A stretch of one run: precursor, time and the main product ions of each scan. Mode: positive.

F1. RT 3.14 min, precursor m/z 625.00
438.083=3.3|393.247=14.3|333.117=2.6|321.131=3.3|320.140=4.4|319.137=39.5|306.161=11.9|305.335=3.0|305.158=100.0|279.093=3.7|261.131=9.7|213.124=3.1|201.046=4.1|193.051=7.3|138.066=3.1|133.029=4.2|130.160=4.0|84.961=3.3

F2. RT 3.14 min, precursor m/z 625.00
438.085=2.6|394.251=3.0|393.248=15.4|321.129=2.8|319.137=16.9|306.162=12.8|305.335=3.4|305.158=100.0|296.162=2.5|279.093=3.0|261.132=4.3|213.124=2.2|201.045=3.1|193.050=4.9|138.066=2.7|133.029=2.6|130.160=2.1|84.960=2.3

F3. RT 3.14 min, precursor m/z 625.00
394.250=2.8|393.247=15.1|321.128=3.0|319.137=6.8|306.162=13.8|305.335=3.9|305.158=100.0|296.161=2.8|279.093=2.3|201.046=2.5|193.050=2.9|138.066=2.6

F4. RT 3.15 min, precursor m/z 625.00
394.249=3.3|393.247=17.0|321.128=2.9|319.137=3.0|307.163=2.0|306.161=13.9|305.335=3.8|305.158=100.0|296.161=5.0|279.094=2.5|201.046=2.5|193.051=2.1|162.102=2.4|138.066=3.3|89.060=2.1|84.960=2.3

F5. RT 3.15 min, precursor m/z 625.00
451.215=2.7|394.252=4.4|393.247=22.3|321.129=3.0|306.162=12.5|305.335=3.2|305.158=100.0|296.161=10.5|279.094=3.5|213.123=2.6|201.047=3.0|195.088=2.5|179.155=3.2|162.103=4.8|138.066=5.1|136.100=2.3|127.073=2.2|84.960=2.8

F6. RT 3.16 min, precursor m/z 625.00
451.215=4.2|447.149=4.0|394.250=9.3|393.248=47.8|306.161=11.6|305.158=100.0|297.164=4.5|296.161=27.7|279.094=5.8|213.125=5.0|201.047=4.4|179.155=8.5|162.103=12.8|139.074=4.0|138.066=8.1|136.100=5.5|127.074=4.0|84.960=6.0

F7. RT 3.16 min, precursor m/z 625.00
619.236=10.9|451.216=6.3|447.148=7.7|394.250=20.4|393.247=100.0|306.162=7.7|305.158=66.0|297.164=9.8|296.161=58.8|279.094=9.3|213.123=6.5|201.048=9.5|179.154=17.4|162.103=26.7|138.065=6.8|136.100=11.5|127.073=6.4|84.960=8.9

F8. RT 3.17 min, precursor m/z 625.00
619.234=12.4|451.214=5.7|447.148=9.5|394.250=20.6|393.247=100.0|305.158=19.5|297.164=9.1|296.161=59.1|279.094=8.5|213.124=5.4|201.047=7.8|183.093=5.5|179.154=14.1|162.103=26.3|136.100=9.5|127.073=5.5|120.082=5.1|84.960=7.8

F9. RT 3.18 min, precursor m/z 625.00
619.234=17.5|451.215=6.7|447.147=15.9|394.251=18.7|393.248=100.0|305.157=7.4|297.164=13.4|296.161=76.7|279.094=9.4|213.125=7.8|201.046=8.7|183.092=6.9|179.154=10.1|162.103=37.0|127.074=6.4|120.081=5.6|114.092=5.7|84.960=9.4

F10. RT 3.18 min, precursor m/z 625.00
619.235=15.2|451.217=7.8|447.147=17.1|394.250=14.6|393.247=77.3|297.163=16.3|296.161=100.0|279.093=11.1|213.124=7.2|201.046=10.5|183.092=7.8|167.064=8.0|162.103=47.3|147.045=5.8|127.073=6.9|120.081=6.1|91.054=6.0|84.960=10.1

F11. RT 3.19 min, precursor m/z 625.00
619.235=9.3|455.120=6.2|447.147=11.0|438.082=8.6|394.250=6.4|393.247=36.5|297.164=15.8|296.161=100.0|279.094=10.3|213.124=6.7|201.046=10.5|183.092=6.8|167.062=10.4|162.103=44.6|147.046=5.6|139.073=6.3|127.073=7.4|84.960=8.8

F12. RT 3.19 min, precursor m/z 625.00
455.116=5.2|447.148=6.3|438.084=10.0|393.247=17.5|297.164=15.8|296.161=100.0|279.094=9.6|276.031=5.1|213.124=5.5|201.045=10.8|183.091=5.5|167.063=11.9|162.103=47.2|139.073=5.7|127.073=6.0|115.055=4.9|91.054=5.5|84.960=9.1

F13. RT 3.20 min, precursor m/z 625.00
465.194=5.4|455.117=6.2|438.083=8.5|393.247=9.6|297.163=15.4|296.161=100.0|279.093=9.4|213.123=6.4|201.046=10.6|183.093=7.2|167.062=14.9|163.106=5.2|162.103=44.8|139.074=6.7|127.073=6.9|112.113=5.3|91.055=5.3|84.960=8.8

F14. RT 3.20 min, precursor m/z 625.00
465.195=5.5|455.117=6.1|438.084=5.5|425.143=6.0|393.248=6.1|389.142=5.4|297.164=16.5|296.161=100.0|279.093=7.9|213.124=6.9|201.046=9.0|183.093=9.1|167.062=16.2|162.103=41.9|139.073=5.9|127.074=7.3|112.112=5.4|84.960=8.8

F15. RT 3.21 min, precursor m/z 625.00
455.117=7.4|425.141=6.3|389.143=9.2|297.164=16.1|296.161=100.0|279.094=8.0|213.124=6.8|201.047=8.2|183.092=13.8|167.062=16.7|162.103=44.7|140.051=5.0|139.074=5.1|127.072=6.0|115.055=5.3|112.112=5.1|91.055=5.3|84.960=9.2

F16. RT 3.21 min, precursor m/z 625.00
511.235=4.5|455.117=10.0|425.142=6.2|389.142=9.9|380.216=4.7|297.164=16.1|296.161=100.0|279.093=7.4|213.124=5.7|201.047=6.6|183.092=13.8|169.078=4.9|167.062=13.5|162.103=45.4|127.073=6.3|115.054=5.4|112.112=4.8|84.960=7.6

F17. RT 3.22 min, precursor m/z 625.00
455.116=10.4|389.144=5.8|380.216=4.0|297.164=16.1|296.161=100.0|279.094=5.2|213.124=4.2|201.048=5.3|183.093=8.7|169.078=4.0|167.062=9.5|163.106=5.1|162.103=45.7|147.080=3.6|127.073=4.2|127.040=3.9|115.054=3.7|84.961=5.3

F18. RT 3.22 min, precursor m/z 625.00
455.117=9.5|380.217=4.5|297.164=16.2|296.336=3.1|296.161=100.0|279.094=3.1|278.151=2.6|213.124=2.6|201.048=2.7|183.093=4.0|169.077=3.1|167.061=7.6|163.106=4.8|162.103=45.6|147.080=3.7|127.073=2.8|127.040=2.9|84.960=3.2

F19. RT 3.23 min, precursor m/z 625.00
455.117=7.3|380.216=4.3|297.164=15.6|296.336=3.1|296.161=100.0|279.094=3.2|278.150=2.7|259.084=3.5|214.061=2.8|201.048=2.6|169.076=3.9|167.061=9.1|163.106=4.7|162.103=46.2|147.080=3.6|140.050=2.6|127.073=2.8|84.960=3.1

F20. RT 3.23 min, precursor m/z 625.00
455.116=6.4|425.142=3.5|380.216=4.9|297.164=16.5|296.161=100.0|279.094=3.7|259.082=4.7|214.062=3.7|201.048=3.4|188.081=3.4|169.077=6.2|167.061=15.0|163.106=4.9|162.103=45.8|147.079=3.5|140.050=4.8|127.073=3.5|84.960=3.9

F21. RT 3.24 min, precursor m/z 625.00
425.142=10.6|393.245=5.6|392.215=5.7|380.216=5.9|377.179=5.3|297.163=15.0|296.161=100.0|279.094=6.5|259.084=6.7|214.062=5.2|201.048=5.5|169.077=11.0|168.066=5.0|167.061=26.2|162.103=44.8|140.050=8.5|127.073=5.6|84.960=5.9

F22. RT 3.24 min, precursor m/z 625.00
425.142=40.6|393.246=11.4|392.216=12.5|380.216=10.1|377.180=11.6|297.164=16.7|296.161=100.0|279.095=14.3|213.125=10.2|201.048=10.2|190.123=12.7|169.076=22.7|167.061=50.0|162.103=43.1|140.050=15.6|127.073=11.0|115.054=10.1|84.960=14.8

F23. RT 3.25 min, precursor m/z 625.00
425.142=100.0|393.245=27.5|392.216=22.2|389.179=22.8|380.215=20.3|296.161=79.4|289.125=21.9|279.094=24.4|202.060=19.7|201.048=23.5|190.123=32.3|169.076=43.8|167.061=75.4|162.102=38.8|140.050=24.7|127.073=23.7|115.054=19.6|84.960=26.8

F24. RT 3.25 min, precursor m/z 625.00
425.142=100.0|393.246=37.6|392.216=23.4|389.178=30.6|380.216=33.3|296.161=38.5|289.127=26.7|279.094=37.9|273.063=26.6|228.041=29.6|202.060=31.2|201.048=29.3|190.123=42.2|169.077=57.2|167.062=60.3|127.073=33.0|115.054=26.4|84.960=29.7

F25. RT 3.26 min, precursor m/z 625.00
425.143=100.0|402.191=51.0|393.246=69.0|392.215=38.9|389.178=54.2|380.215=62.6|377.178=38.3|289.126=45.9|279.094=50.2|273.062=43.3|228.042=57.6|202.061=55.8|201.047=49.4|190.123=57.5|169.077=96.3|167.062=54.8|127.073=50.7|84.960=52.3

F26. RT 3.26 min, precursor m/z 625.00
425.142=48.5|402.192=60.1|395.096=38.6|393.247=71.6|392.216=33.4|389.178=44.1|380.217=49.3|377.180=33.8|377.140=36.1|279.094=43.9|228.041=39.3|202.060=42.7|201.049=44.5|190.123=42.7|169.077=100.0|127.073=46.8|115.055=44.6|84.960=46.4

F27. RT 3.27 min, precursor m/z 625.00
525.159=28.0|439.122=24.0|402.191=39.2|393.246=56.7|389.179=32.6|380.215=27.8|377.181=25.6|377.143=43.7|289.126=20.4|279.093=31.3|213.123=20.3|201.048=31.5|169.077=100.0|139.074=22.9|127.073=35.6|115.054=38.0|91.055=20.4|84.960=33.4

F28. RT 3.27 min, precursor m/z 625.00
525.159=32.7|495.242=17.9|439.122=15.9|402.191=17.5|393.246=52.3|389.178=25.3|380.216=17.6|377.180=21.2|377.146=53.8|319.136=17.6|279.093=31.2|213.124=16.3|201.048=26.6|169.076=100.0|139.073=17.2|127.072=29.2|115.054=30.6|84.960=26.5

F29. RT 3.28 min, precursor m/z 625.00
525.160=64.1|495.241=15.7|439.122=18.9|394.250=16.2|393.248=84.7|389.178=22.4|377.181=20.8|377.146=62.3|319.137=20.4|317.086=15.0|279.095=28.1|213.124=17.4|201.048=23.7|169.077=100.0|139.074=18.3|127.073=22.9|115.055=34.3|84.960=23.1

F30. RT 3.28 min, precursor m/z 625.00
526.162=15.4|525.159=76.6|495.242=13.2|439.122=14.6|394.250=18.2|393.247=100.0|389.178=15.0|377.146=52.3|363.163=12.7|319.137=16.9|279.095=20.8|204.981=11.6|201.048=18.7|177.055=11.6|169.076=62.9|127.073=19.3|115.054=23.3|84.960=17.9

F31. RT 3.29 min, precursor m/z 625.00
526.163=14.0|525.159=64.7|461.199=12.5|394.250=19.8|393.248=100.0|389.180=13.6|377.181=11.6|377.158=20.0|377.144=37.2|363.165=13.5|325.072=12.8|319.137=15.0|279.094=16.9|201.048=15.5|169.077=38.9|127.073=14.8|115.055=16.0|84.960=14.8

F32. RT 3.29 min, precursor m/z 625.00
525.159=55.7|495.243=16.0|461.200=20.7|394.250=20.3|393.248=100.0|389.177=21.5|377.182=17.1|377.162=19.7|377.144=46.3|363.163=24.7|325.072=17.6|319.137=18.9|279.093=20.5|201.048=19.6|169.077=43.4|127.073=18.6|115.055=20.2|84.960=17.8

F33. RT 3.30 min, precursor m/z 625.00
525.159=50.1|495.242=25.9|461.200=34.0|393.248=100.0|389.179=41.5|377.182=33.0|377.159=50.0|377.143=66.4|363.163=48.7|325.070=23.9|319.137=31.4|279.094=37.2|201.048=32.8|174.056=23.0|169.077=76.3|127.073=31.4|115.054=28.0|84.960=31.8

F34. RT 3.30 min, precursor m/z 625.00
495.243=38.5|495.150=34.9|461.199=47.4|427.103=38.7|393.246=67.9|389.179=49.2|377.180=51.9|377.160=57.8|377.142=85.5|363.163=79.5|319.138=42.8|279.094=49.1|201.048=44.4|174.055=45.1|169.077=100.0|127.073=44.7|115.055=40.4|84.960=51.4

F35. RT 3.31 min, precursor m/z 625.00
495.243=39.5|461.200=56.5|427.103=45.0|389.178=41.7|377.181=42.7|377.158=58.3|377.142=92.8|363.163=100.0|349.184=46.6|333.152=36.0|319.137=46.3|279.094=54.3|201.047=44.0|174.055=62.9|169.077=85.5|127.073=40.3|115.054=37.7|84.960=49.7

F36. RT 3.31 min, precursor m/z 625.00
495.242=32.7|461.200=63.1|427.103=28.6|418.171=27.1|377.182=25.9|377.146=100.0|363.163=93.4|349.184=63.3|319.138=33.5|279.095=38.6|213.124=26.5|204.981=29.3|201.047=34.0|174.056=54.0|169.077=46.3|127.074=29.8|91.055=27.1|84.960=35.6

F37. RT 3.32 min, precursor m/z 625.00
495.243=29.9|470.370=25.0|461.200=88.2|418.169=31.7|385.972=31.4|377.181=24.3|377.144=77.4|363.163=100.0|357.019=34.6|349.184=94.5|319.136=27.8|279.094=37.1|204.981=39.4|201.048=34.5|174.056=42.2|169.076=26.5|127.073=29.0|84.960=29.5

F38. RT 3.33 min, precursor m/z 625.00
495.242=18.8|470.370=17.8|461.199=66.3|418.170=27.0|385.973=26.8|377.145=51.3|363.164=75.4|357.020=31.0|349.184=100.0|319.137=19.1|305.086=17.5|279.093=26.5|204.982=33.6|201.048=22.5|174.056=17.4|149.024=17.7|127.073=18.5|84.960=20.9

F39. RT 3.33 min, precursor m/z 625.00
495.242=13.2|461.200=32.3|418.169=21.8|385.973=17.5|377.160=11.9|377.143=27.6|363.163=53.5|357.019=20.5|350.188=14.2|349.184=100.0|305.085=12.9|279.094=16.6|204.981=23.5|201.047=13.6|172.112=11.4|149.024=11.9|127.074=13.1|84.960=12.9

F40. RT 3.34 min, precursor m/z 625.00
495.241=9.5|461.200=14.0|418.170=15.1|385.972=11.1|377.146=23.3|363.163=41.3|357.019=13.7|350.187=14.1|349.184=100.0|319.138=8.4|305.157=8.5|305.085=8.7|279.094=12.8|204.981=12.8|201.047=11.5|172.112=11.0|127.073=9.1|84.961=10.1

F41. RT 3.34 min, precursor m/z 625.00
495.243=7.0|461.200=6.2|418.170=7.9|402.192=7.6|377.145=17.5|365.160=5.4|363.164=29.9|350.188=14.6|349.184=100.0|319.137=6.5|305.158=6.0|279.095=8.6|204.982=6.1|201.047=7.6|177.056=5.7|172.112=8.0|127.073=5.8|84.960=8.1

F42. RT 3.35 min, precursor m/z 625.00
495.243=5.9|418.170=5.9|402.191=5.0|377.144=14.7|365.158=4.8|363.163=23.1|350.187=14.1|349.184=100.0|319.137=5.0|305.157=5.6|279.094=7.2|213.124=4.0|203.139=4.1|201.048=5.9|177.055=4.0|172.112=5.7|127.073=6.2|84.960=7.3

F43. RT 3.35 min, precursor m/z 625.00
495.242=4.9|452.238=4.1|418.170=4.1|377.145=15.0|365.159=4.9|363.163=18.3|350.188=14.8|349.184=100.0|319.137=4.5|305.157=4.7|279.094=6.4|259.115=3.6|213.124=3.4|203.140=3.9|201.048=5.7|177.056=3.9|127.072=4.7|84.960=6.0

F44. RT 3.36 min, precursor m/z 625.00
495.242=4.8|452.237=4.3|418.169=4.3|377.144=14.4|365.158=4.8|363.163=17.2|350.188=14.0|349.184=100.0|334.240=3.8|319.137=4.2|305.157=4.5|279.093=5.6|245.137=4.1|203.140=3.5|201.048=5.1|133.087=3.7|127.073=4.3|84.960=5.6

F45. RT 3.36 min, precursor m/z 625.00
495.243=4.6|418.169=5.8|377.143=13.8|365.158=5.0|363.163=17.4|350.187=14.5|349.184=100.0|334.238=4.3|319.136=4.2|305.157=4.0|305.085=3.7|279.093=5.4|259.116=3.3|245.137=4.4|201.048=4.9|133.087=3.7|127.073=3.7|84.960=5.4

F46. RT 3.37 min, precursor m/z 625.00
495.242=4.1|461.201=3.0|418.169=7.8|377.144=14.2|365.158=4.3|363.164=17.0|350.188=14.4|349.184=100.0|319.137=3.9|305.157=4.3|305.085=4.7|279.095=5.1|245.137=4.6|203.139=3.3|201.048=4.2|133.087=3.6|127.073=3.2|84.960=4.7

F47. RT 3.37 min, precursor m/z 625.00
495.243=3.7|461.200=3.3|418.169=7.5|377.144=13.5|365.159=4.8|363.163=17.3|350.188=14.2|349.184=100.0|319.136=4.5|305.157=4.2|305.085=4.3|279.094=4.4|259.116=3.2|245.137=4.9|203.140=3.3|201.048=4.0|133.087=3.8|84.960=4.4

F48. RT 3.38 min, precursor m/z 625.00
495.240=3.1|418.170=5.6|377.143=16.4|365.158=4.8|363.163=17.0|350.187=13.7|349.184=100.0|319.138=5.1|305.157=3.7|279.095=4.6|259.116=3.4|245.136=4.3|203.139=3.9|201.048=4.1|133.086=3.2|127.073=3.0|89.061=3.2|84.960=4.1

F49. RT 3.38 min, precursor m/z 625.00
495.241=3.3|418.169=3.0|378.146=3.8|377.143=24.2|365.158=4.1|363.163=17.0|350.187=15.0|349.184=100.0|319.137=8.3|305.157=4.4|279.093=4.6|259.116=3.9|245.136=4.1|203.139=4.8|201.048=4.0|133.086=3.8|127.073=2.8|84.960=5.0

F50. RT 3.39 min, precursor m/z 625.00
495.241=2.8|378.146=5.3|377.143=39.8|365.158=4.1|364.167=3.0|363.164=21.0|350.188=15.3|349.184=100.0|319.137=13.7|305.157=5.9|279.093=4.4|259.115=3.2|245.137=4.2|203.139=4.2|201.048=4.0|133.085=3.1|127.074=3.0|84.960=4.3

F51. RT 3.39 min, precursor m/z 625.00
379.142=2.7|378.146=5.9|377.143=41.6|365.160=4.8|364.167=4.4|363.163=31.1|350.188=14.5|349.184=100.0|319.138=15.1|305.158=7.8|279.094=3.7|259.116=2.8|245.137=3.8|201.048=3.8|133.087=3.5|127.073=2.6|89.060=3.0|84.960=4.1

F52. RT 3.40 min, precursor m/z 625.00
445.168=2.4|379.138=2.1|378.147=3.3|377.143=23.6|365.159=4.8|364.167=4.5|363.163=32.1|350.187=15.1|349.373=3.2|349.184=100.0|319.137=7.4|305.158=8.1|279.093=2.6|245.136=2.4|201.048=2.5|133.086=3.8|89.060=2.8|84.960=2.7

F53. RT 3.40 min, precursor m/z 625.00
445.168=2.7|377.143=9.0|365.159=4.3|364.167=3.0|363.163=21.1|351.190=2.3|350.188=15.3|349.373=3.7|349.184=100.0|319.138=2.9|305.158=5.5|133.086=3.3|89.060=2.7

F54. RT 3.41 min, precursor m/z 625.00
445.168=2.4|377.144=4.0|365.158=4.6|363.163=12.3|351.189=2.3|350.188=16.0|349.373=3.9|349.184=100.0|305.158=3.0|133.087=3.5|89.060=3.1

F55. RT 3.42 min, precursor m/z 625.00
445.168=2.2|377.143=2.8|375.128=2.4|365.157=4.6|363.164=7.9|351.189=2.1|350.188=15.3|349.373=3.7|349.184=100.0|305.157=2.0|133.086=3.0|89.060=2.6|84.960=2.2

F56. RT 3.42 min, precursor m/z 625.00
394.231=3.4|377.146=3.7|375.128=4.1|365.157=4.1|363.164=6.0|350.188=14.6|349.374=2.8|349.184=100.0|303.143=2.8|279.093=3.6|245.136=3.4|243.089=2.6|213.122=2.5|201.048=3.1|133.087=3.6|127.073=3.2|89.060=2.8|84.960=3.8

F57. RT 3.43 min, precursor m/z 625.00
394.232=10.5|377.146=11.8|375.128=11.6|365.158=4.8|363.164=5.6|350.188=14.2|349.184=100.0|303.143=6.5|279.094=8.6|245.137=7.7|243.088=10.5|238.108=4.7|213.123=6.3|201.049=9.5|173.069=4.8|127.073=6.8|120.082=4.2|84.960=9.4

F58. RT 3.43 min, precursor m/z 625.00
495.241=11.9|461.200=13.1|394.231=34.1|377.146=36.8|375.127=35.8|350.186=14.4|349.184=100.0|303.142=18.9|279.094=24.3|245.137=19.8|243.088=38.1|238.108=11.9|213.123=17.4|201.048=20.9|173.070=13.3|127.073=16.9|112.113=11.7|84.960=25.1

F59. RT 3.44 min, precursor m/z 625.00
461.199=43.2|394.232=100.0|377.147=74.5|375.129=97.5|349.184=84.1|347.124=32.7|303.142=48.8|279.094=59.6|245.136=31.7|243.088=74.1|213.124=46.5|201.049=64.7|173.070=35.8|127.073=36.6|120.081=31.2|112.112=33.3|91.055=33.3|84.960=62.4

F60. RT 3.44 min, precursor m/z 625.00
539.271=28.0|461.199=38.5|394.232=100.0|377.145=44.5|375.127=91.3|347.122=37.5|303.142=34.5|279.094=59.7|243.089=36.2|213.123=41.7|201.048=59.9|191.081=26.6|147.045=28.2|127.073=33.4|120.081=27.9|112.113=31.2|91.054=29.7|84.960=55.8

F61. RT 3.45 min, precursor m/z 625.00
539.267=32.0|533.149=28.0|506.331=30.0|461.199=42.9|394.232=100.0|375.127=92.8|347.122=39.1|303.141=34.0|279.094=59.1|238.107=25.4|213.124=38.8|201.049=54.6|191.080=29.6|147.045=26.7|127.074=36.2|112.113=26.4|91.054=30.3|84.960=56.1

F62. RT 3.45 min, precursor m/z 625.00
539.266=22.6|506.332=22.5|461.199=41.9|394.231=100.0|375.127=71.3|347.123=27.5|303.142=21.3|279.094=49.8|238.107=22.2|213.124=28.8|201.047=39.9|177.057=23.3|147.045=21.9|127.073=27.5|120.081=22.1|112.112=22.8|91.055=27.1|84.960=44.9

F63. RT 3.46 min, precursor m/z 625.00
539.267=25.8|506.332=28.1|461.199=30.9|433.206=23.1|394.232=100.0|392.215=27.0|375.128=79.7|303.143=24.4|300.111=25.8|279.093=37.7|238.108=24.4|213.124=27.8|201.048=41.4|177.056=22.3|127.074=25.4|120.082=23.6|91.054=26.8|84.960=45.4

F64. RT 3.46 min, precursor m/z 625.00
539.267=20.4|533.148=19.5|506.332=23.3|461.200=26.2|433.203=22.2|395.094=22.0|394.231=100.0|375.127=93.3|354.208=20.3|303.142=21.9|279.094=38.3|275.147=21.9|213.124=27.6|201.047=35.1|127.073=23.0|120.081=20.1|91.054=22.5|84.960=40.2

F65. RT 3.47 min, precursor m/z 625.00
539.268=18.9|506.333=24.0|461.200=21.4|433.206=19.5|395.095=27.0|394.232=92.1|375.127=100.0|354.208=19.2|303.142=16.7|279.094=34.4|275.147=21.4|238.107=17.2|213.123=22.2|201.048=30.6|127.073=20.0|120.082=20.5|91.055=20.2|84.960=28.1

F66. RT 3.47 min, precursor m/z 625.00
539.268=17.2|506.333=22.6|479.284=14.7|461.199=18.7|433.205=17.4|395.096=29.5|394.232=78.6|375.127=100.0|354.208=17.9|303.144=16.9|279.094=26.8|275.147=21.7|213.124=18.2|201.048=26.9|127.074=19.1|120.081=14.3|91.055=17.3|84.960=24.7

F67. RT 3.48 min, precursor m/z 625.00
539.269=19.2|506.333=23.4|479.285=20.3|461.201=16.9|433.205=21.4|395.234=17.0|395.096=41.6|394.232=93.0|375.127=100.0|354.208=20.9|303.142=16.7|279.093=26.6|275.148=19.1|213.124=19.0|201.048=25.1|127.073=19.8|91.055=17.0|84.960=23.5

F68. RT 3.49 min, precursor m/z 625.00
539.270=15.7|533.149=17.5|506.332=19.6|479.284=21.1|433.204=22.2|395.236=18.9|395.096=36.5|394.232=100.0|375.128=57.1|354.207=15.3|329.084=12.3|303.142=16.2|279.094=23.0|213.125=15.1|201.047=20.5|127.073=18.7|91.055=11.1|84.960=19.2

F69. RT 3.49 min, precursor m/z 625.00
539.268=11.7|533.149=19.0|506.332=16.4|479.285=14.3|433.205=19.9|395.235=18.3|395.095=27.0|394.232=100.0|375.128=23.0|354.206=12.0|329.086=12.6|303.142=12.9|279.094=18.3|213.124=11.2|201.048=15.4|127.073=14.2|91.055=9.3|84.960=14.6

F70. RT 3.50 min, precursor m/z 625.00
539.268=9.5|533.149=21.7|506.332=13.0|479.284=9.6|433.206=14.6|395.236=20.5|395.096=21.3|394.232=100.0|375.128=7.8|354.207=9.6|329.085=13.1|303.142=10.3|279.094=11.9|266.185=8.1|213.124=8.8|201.048=11.2|127.073=10.5|84.960=11.4

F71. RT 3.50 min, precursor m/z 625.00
539.268=9.7|533.148=22.8|506.333=14.0|433.204=14.9|395.235=18.4|395.095=23.9|394.232=100.0|354.208=10.7|329.085=14.3|306.077=11.4|303.141=9.9|279.094=10.7|266.184=8.5|213.123=9.2|201.047=9.8|134.060=8.1|127.072=10.1|84.960=11.8

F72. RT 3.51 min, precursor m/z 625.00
539.267=12.6|533.148=20.6|506.331=17.5|433.204=21.9|418.171=13.4|395.234=16.4|395.095=30.5|394.232=100.0|354.207=14.7|329.085=12.3|306.077=23.7|304.191=12.4|303.142=12.0|279.094=17.1|213.124=12.3|201.048=14.4|127.073=14.6|84.960=14.8

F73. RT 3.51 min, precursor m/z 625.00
539.269=15.4|506.331=22.9|469.132=15.3|433.205=25.6|418.171=19.4|395.235=17.1|395.095=43.2|394.231=100.0|354.208=19.1|306.077=35.1|304.192=19.5|303.142=16.0|279.093=16.7|213.124=17.1|201.049=16.8|127.073=20.5|91.055=15.9|84.960=19.3

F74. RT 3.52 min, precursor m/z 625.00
539.267=20.0|506.331=26.5|469.132=18.0|433.205=24.3|418.170=28.4|395.235=18.8|395.096=53.5|394.231=100.0|354.207=23.2|306.077=33.1|304.192=20.4|303.142=22.5|279.093=21.9|213.123=17.4|201.049=20.9|134.061=22.8|127.073=26.7|84.960=22.2

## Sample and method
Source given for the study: cover crops
Sample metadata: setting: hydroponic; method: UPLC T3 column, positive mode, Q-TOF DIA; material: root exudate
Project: CoverCrop RootExudates LCMS/MS DIA
